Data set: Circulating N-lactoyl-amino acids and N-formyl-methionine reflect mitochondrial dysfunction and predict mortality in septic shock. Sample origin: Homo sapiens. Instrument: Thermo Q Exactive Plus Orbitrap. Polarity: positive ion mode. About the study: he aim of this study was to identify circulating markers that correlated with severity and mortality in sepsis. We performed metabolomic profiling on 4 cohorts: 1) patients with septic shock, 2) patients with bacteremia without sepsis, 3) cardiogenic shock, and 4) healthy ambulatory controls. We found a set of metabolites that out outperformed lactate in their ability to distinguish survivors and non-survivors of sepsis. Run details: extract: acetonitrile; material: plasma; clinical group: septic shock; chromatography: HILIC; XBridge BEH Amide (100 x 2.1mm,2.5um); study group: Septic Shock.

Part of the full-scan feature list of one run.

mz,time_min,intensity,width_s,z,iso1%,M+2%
192.024,6.09,6.8e5,6,-,-,-
296.009,6.09,3.7e5,5,-,-,-
680.875,6.09,2.8e5,8,-,-,-
159.076,6.09,1.8e5,5,-,-,-
296.918,6.09,1.6e5,7,-,-,-
198.085,6.11,8.3e5,6,-,-,-
220.067,6.11,8.2e5,7,-,-,-
214.006,6.11,6.1e5,7,-,-,-
627.892,6.11,5.1e5,13,-,-,-
384.072,6.11,4.1e5,6,-,-,-
148.060,6.11,3.9e5,5,-,-,-
170.092,6.11,3.5e5,7,-,-,-
780.419,6.11,2.7e5,18,-,-,-
176.103,6.11,2.5e5,5,-,-,-
692.854,6.11,2.0e5,7,-,-,-
792.397,6.11,2.0e5,11,-,-,-
214.056,6.11,1.8e5,9,-,-,-
128.968,6.11,1.5e5,9,-,-,-
253.999,6.11,1.5e5,9,-,-,-
668.893,6.13,1.0e6,17,-,-,-
130.958,6.13,9.1e5,32,-,-,-
104.987,6.13,8.4e5,11,-,-,-
182.115,6.13,7.4e5,6,-,-,-
264.119,6.13,6.3e5,6,-,-,-
709.894,6.13,4.5e5,14,-,-,-
873.901,6.13,4.3e5,15,-,-,-
624.929,6.13,3.7e5,17,-,-,-
698.416,6.13,3.1e5,9,-,-,-
844.880,6.13,2.9e5,9,-,-,-
169.980,6.13,2.6e5,33,-,-,-
463.886,6.13,2.5e5,21,-,-,-
915.403,6.13,1.9e5,18,-,-,-
938.863,6.13,1.8e5,12,-,-,-
874.401,6.13,1.6e5,17,-,-,-
128.949,6.15,9.5e5,22,-,-,-
574.910,6.15,8.4e5,20,-,-,-
697.915,6.15,8.4e5,18,-,-,-
738.916,6.15,7.5e5,23,-,-,-
551.451,6.15,7.1e5,11,2,41,-
520.919,6.15,6.7e5,21,-,-,-
